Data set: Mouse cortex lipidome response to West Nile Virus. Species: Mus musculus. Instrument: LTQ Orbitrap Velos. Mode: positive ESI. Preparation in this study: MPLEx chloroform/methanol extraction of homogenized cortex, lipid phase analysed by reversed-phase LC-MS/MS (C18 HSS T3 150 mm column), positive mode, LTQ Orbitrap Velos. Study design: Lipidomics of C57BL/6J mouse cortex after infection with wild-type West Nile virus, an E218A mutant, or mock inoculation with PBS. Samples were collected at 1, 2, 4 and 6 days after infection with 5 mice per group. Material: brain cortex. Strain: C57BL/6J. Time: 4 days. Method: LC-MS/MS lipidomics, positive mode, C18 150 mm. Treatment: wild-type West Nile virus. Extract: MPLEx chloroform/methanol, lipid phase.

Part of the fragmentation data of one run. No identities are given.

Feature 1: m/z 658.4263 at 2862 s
strong (>30%): 500.2417 501.2445 557.3071
medium (5-30%): 499.2383 556.3035 613.3689
weak (<5%): 444.1791 445.1829

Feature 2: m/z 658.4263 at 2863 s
strong (>30%): 392.4471 613.3619 641.4930
medium (5-30%): 155.0813 243.0848 259.0257 278.1982 299.2159 328.3875 453.0784 485.2356 499.3669 600.3908 612.4818 638.2331 655.2574
weak (<5%): 603.4690

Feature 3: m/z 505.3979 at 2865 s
strong (>30%): 374.2762 460.2046 487.3734
medium (5-30%): 128.9385 163.0541 224.0333 261.1395 277.3041 283.1106 313.1710 344.3571 370.0143 375.3520 381.2737 387.2424 389.3256 411.9393 417.1047 431.3919 433.2499 442.7071 445.1205 445.7955 449.2044 453.3932 461.3958 463.4979 469.4604 470.3050 471.0303 473.5603
weak (<5%): 446.4999

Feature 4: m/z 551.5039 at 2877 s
strong (>30%): 239.1689 551.5088
weak (<5%): 123.1095 125.0008 137.0988 151.0827 165.0677 221.1231 295.3064 454.4171 495.3591 533.4409

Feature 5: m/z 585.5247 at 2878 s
strong (>30%): 269.1414 567.4559
medium (5-30%): 131.0652 147.1318 157.1119 171.1311 185.1415 189.0690 199.1372 201.1768 203.0735 225.1922 263.2954 271.2708 281.3387 287.2113 299.2366 343.3733 353.3646 395.3672 540.2726 568.3021
weak (<5%): 135.0719 143.0291 155.1757 159.0686 173.0779 187.1386 191.1939 213.1399 215.0629 241.1216 317.1600 325.1577 345.3005 522.6620

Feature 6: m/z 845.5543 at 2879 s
strong (>30%): 660.5504 758.5132
medium (5-30%): 208.0919 283.3185 368.3362 461.3175 505.2364 574.3660 585.5606 651.6277 704.6714 747.6189 785.9042 821.7473 827.6633
weak (<5%): 225.1047 373.3439 399.1744 408.1945 463.1909 496.2762 506.2777 549.3295 551.2448 563.4325 589.1008 606.2096 673.6207 757.2036 771.6332 783.0780 786.6210 802.6190

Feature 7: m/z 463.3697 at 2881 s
strong (>30%): 141.0928 290.1298 291.1285 295.1732 304.2312 305.2033 351.2126 445.4016
medium (5-30%): 99.1360 100.0950 142.0951 149.0040 150.0332 156.1761 157.1129 183.0880 277.0690 287.8355 289.1940 308.1330 309.3310 321.2609 322.1633 323.2884 333.1129 338.4207 347.3213 350.3959 365.4222 391.4124 403.3101 405.4258 427.2883 428.2438 435.3994 446.3786

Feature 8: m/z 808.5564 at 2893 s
strong (>30%): 184.0728
medium (5-30%): 167.9791 185.0766 186.0772 207.9974 601.5161 623.5002
weak (<5%): 120.9657 482.2614

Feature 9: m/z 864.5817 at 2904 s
strong (>30%): 184.0588 258.0775 607.5696 763.6893 784.6500
medium (5-30%): 268.1258 281.2570 324.2819 385.3804 408.3755 496.4159 552.1485 572.2054 626.2193 634.8046 677.7147 679.5405 681.8367 713.6973 762.7561 771.2253 777.4659 785.5286 801.5847 806.5653 823.4014 845.8204 846.6859 847.6714
weak (<5%): 323.3880 503.3613 599.5364 783.1469 805.6824 807.8359 822.3295

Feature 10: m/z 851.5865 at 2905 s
strong (>30%): 324.2827 566.2976 607.5141
medium (5-30%): 385.2393 496.3623 732.6194 772.7390 806.5228
weak (<5%): 311.2362 666.7574 805.4148

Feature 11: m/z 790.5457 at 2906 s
strong (>30%): 184.0863 341.2411 530.4943 548.5905 649.4719 703.5190 710.6648 772.5054 773.5059
medium (5-30%): 267.0952 287.1362 370.3744 386.2403 392.4457 399.1941 453.5424 461.2939 465.1240 467.7138 501.8712 506.2876 509.2927 525.1415 531.2971 549.3146 591.2819 628.9767 667.5454 711.8347 743.6350 748.3435 786.5238
weak (<5%): 605.7283

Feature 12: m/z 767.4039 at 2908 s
strong (>30%): 626.6129
medium (5-30%): 311.7078 340.9500 342.2132 357.1331 485.2049 599.1180 708.3307 749.3572 755.2753

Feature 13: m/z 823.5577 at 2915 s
strong (>30%): 358.3534 483.3820 600.5970 628.7003 638.6875 651.6567 659.7437 661.6671 725.6307 749.8175 765.6981 805.7145 813.9658
medium (5-30%): 343.1699 361.2017 461.3610 464.2463 519.2736 523.2874 541.7011 607.5131 623.0746 635.3956 637.4684 693.4659 712.7665 747.6074 763.7582 764.5549 787.8456 791.4181 812.5573

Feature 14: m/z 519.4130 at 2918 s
strong (>30%): 519.4170
medium (5-30%): 445.2434 461.3364 474.4380 491.5024 500.7977 501.5331
weak (<5%): 126.0666 237.1330 239.1551 245.1042 252.2439 253.2714 268.1831 281.1443 295.2344 297.2328 298.2994 329.2014 345.2531 357.1720 358.4200 392.7743 405.3925 433.4336 447.3458 459.4196 463.3766 465.4515 470.4290 478.8065 481.4178 489.3491 498.2196 502.5522 503.1777

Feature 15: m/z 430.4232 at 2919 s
strong (>30%): 318.8282 320.9463
medium (5-30%): 208.8994 319.9924 342.0850 343.1502
weak (<5%): 210.8868 311.3755 341.1254 348.4256

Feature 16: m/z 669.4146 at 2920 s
strong (>30%): 177.0860 248.2757 347.2816 487.3698 608.7333 613.3812 650.4080 651.4615 652.5286
medium (5-30%): 370.1377

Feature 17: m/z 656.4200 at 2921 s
strong (>30%): 499.2385 555.3013
medium (5-30%): 611.3636
weak (<5%): 443.1758

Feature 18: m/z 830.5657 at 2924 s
strong (>30%): 184.0561 771.6536
medium (5-30%): 524.2847 549.2367 577.6196 609.4501 623.5707 645.7132 689.7886 732.6759 743.6158 769.4674 787.4902 788.3945 799.1425 821.3506
weak (<5%): 520.5319 547.3005

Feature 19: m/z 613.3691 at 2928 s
strong (>30%): 500.2424 501.2452
medium (5-30%): 444.1795 445.1826 499.2391 557.3077
weak (<5%): 556.3052

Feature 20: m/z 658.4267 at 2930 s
strong (>30%): 500.2423 501.2451 557.3077
medium (5-30%): 499.2387 556.3050 613.3691
weak (<5%): 444.1796 445.1828

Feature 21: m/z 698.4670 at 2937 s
strong (>30%): 600.5914 611.4926 653.4958 680.7224
medium (5-30%): 149.0236 221.0251 264.2026 285.3263 314.2169 432.2612 469.2552 470.2643 485.3616 495.5485 507.7070 525.5300 533.5573 537.0558 601.6971 612.9442 621.5422 635.6177 637.3895 642.4737 643.5760 681.6201 682.2227
weak (<5%): 199.1674 233.0721 341.3156 369.2125 387.4412 389.1821 499.3035 662.4226

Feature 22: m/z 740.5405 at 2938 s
strong (>30%): 560.5671 599.5483
medium (5-30%): 551.5593 562.5765 578.7482 617.5604 642.5413 643.4653 677.6266 678.4403 682.4199 695.4562 696.5352 722.4913 723.5723
weak (<5%): 313.3292 403.1013 456.2342 484.4344 576.7277 600.5701 613.3579 639.2799 647.5266 648.4821 681.0054 694.4552 705.6857 712.7240

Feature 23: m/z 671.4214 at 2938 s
strong (>30%): 385.3283 612.4965 613.5378
medium (5-30%): 157.1424 213.1307 437.4695 443.3337 497.4256 572.4565 607.5073 608.4847 626.5322 653.4775 662.3790
weak (<5%): 187.0664 200.0772 201.1236 203.1137 259.1804 357.8320 365.3441 377.9560 408.3950 409.3501 453.5509 495.4236 519.3925 556.4600 651.5938 652.7772 654.2610

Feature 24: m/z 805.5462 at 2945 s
strong (>30%): 311.1969 651.7026 704.5514 788.5819 805.5547
medium (5-30%): 184.1291 184.9879 217.1428 264.2767 293.1110 537.2460 592.3848 606.7050 628.3853 642.5833 652.6526 668.5776 690.7257 696.1711 708.6472 746.5018 769.3840 787.7828
weak (<5%): 620.5912 762.5698

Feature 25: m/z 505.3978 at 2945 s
strong (>30%): 222.0854 350.3416
medium (5-30%): 93.0998 108.0435 112.8416 131.9553 132.1726 210.9398 224.1014 241.9554 307.9808 364.3394 414.0455 476.7329

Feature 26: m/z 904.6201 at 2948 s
strong (>30%): 846.6216
medium (5-30%): 651.6619 887.8927
weak (<5%): 366.2513 720.6887 886.7214

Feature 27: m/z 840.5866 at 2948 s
strong (>30%): 653.6737 655.6479
medium (5-30%): 184.1757 258.1177 281.1460 314.2572 371.3395 476.3825 508.3217 565.3483 572.5027 598.4470 607.6393 653.0046 654.6097 672.1018 724.5232 739.5464 740.6542 742.5536 743.5297 759.8569 781.6615 782.6956 822.4731 823.8667
weak (<5%): 200.0826 273.2570 386.2074 553.2637 555.4607 673.6094 683.5452

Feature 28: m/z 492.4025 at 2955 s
strong (>30%): 284.2703 447.4805
medium (5-30%): 153.0221 201.1950 222.1312 311.2976 381.3035 395.0201 429.3640 451.2848

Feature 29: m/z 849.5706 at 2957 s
strong (>30%): 651.6373 654.5198 664.7438 667.5939 804.6788
medium (5-30%): 521.3372 577.9548 578.7209 649.6527 650.6099 652.5986 653.6442 655.1223 668.3109 706.7198 708.6248 762.6725 778.7332 786.5739 789.6801 790.7144 791.6797 809.0325 821.6412 831.6835
weak (<5%): 377.3354 422.2817 520.3622 527.5684 571.8479 655.8695 694.5072 712.8052 766.5820 792.6473 805.7534

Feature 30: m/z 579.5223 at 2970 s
strong (>30%): 266.2702 267.2461 323.2616 561.6974
medium (5-30%): 120.9514 126.0923 168.0624 179.0805 180.1918 187.1159 197.1965 205.9807 239.2647 248.2375 250.9464 265.2014 294.2136 322.0431 340.2694 395.6579 496.0255 504.5448 505.7404
weak (<5%): 315.2879

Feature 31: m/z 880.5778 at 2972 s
strong (>30%): 184.0199 793.5433
medium (5-30%): 307.3476 651.7238 672.8923 679.6466 794.7445 853.0774
weak (<5%): 862.8727

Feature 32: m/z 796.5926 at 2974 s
strong (>30%): 579.5953
medium (5-30%): 577.4160 578.4834 659.5300
weak (<5%): 530.4180 655.6575 740.7332

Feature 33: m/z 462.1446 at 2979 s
strong (>30%): 342.0168 359.0276 360.0281
medium (5-30%): 122.9312 127.8725 149.0444 150.0428 157.8341 167.0543 197.0205 212.8972 341.0177 418.2281 430.0862 435.9046
weak (<5%): 167.8453 298.8892 302.7383 349.6747

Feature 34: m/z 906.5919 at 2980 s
strong (>30%): 184.0455 848.6708
medium (5-30%): 341.0161 429.1005 550.2157 596.4231 629.5819 651.4471 652.6655 721.4445 789.5696 792.6486 846.2803 847.6473 860.5238 887.8301 888.7749 889.7292
weak (<5%): 522.4710 568.3206 599.5438 600.8116 638.3639 819.8300

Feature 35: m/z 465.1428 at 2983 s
strong (>30%): 344.0146 361.0255 362.0248
medium (5-30%): 92.8932 149.0446 150.0440 151.0419 184.0698 247.3051 267.1219 331.1926 341.0031 342.0230 343.0139 360.0301 432.0866

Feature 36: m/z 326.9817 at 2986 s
strong (>30%): 326.9836
weak (<5%): 310.9625 311.9600

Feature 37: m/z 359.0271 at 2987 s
strong (>30%): 213.0503 267.2436 281.1604 323.0942

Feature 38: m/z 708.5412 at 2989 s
strong (>30%): 184.0730
medium (5-30%): 185.0766 186.0773

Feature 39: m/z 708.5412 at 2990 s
strong (>30%): 183.9908 185.0101
medium (5-30%): 185.9580

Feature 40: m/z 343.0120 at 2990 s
strong (>30%): 326.9983
medium (5-30%): 326.0956
weak (<5%): 217.2375
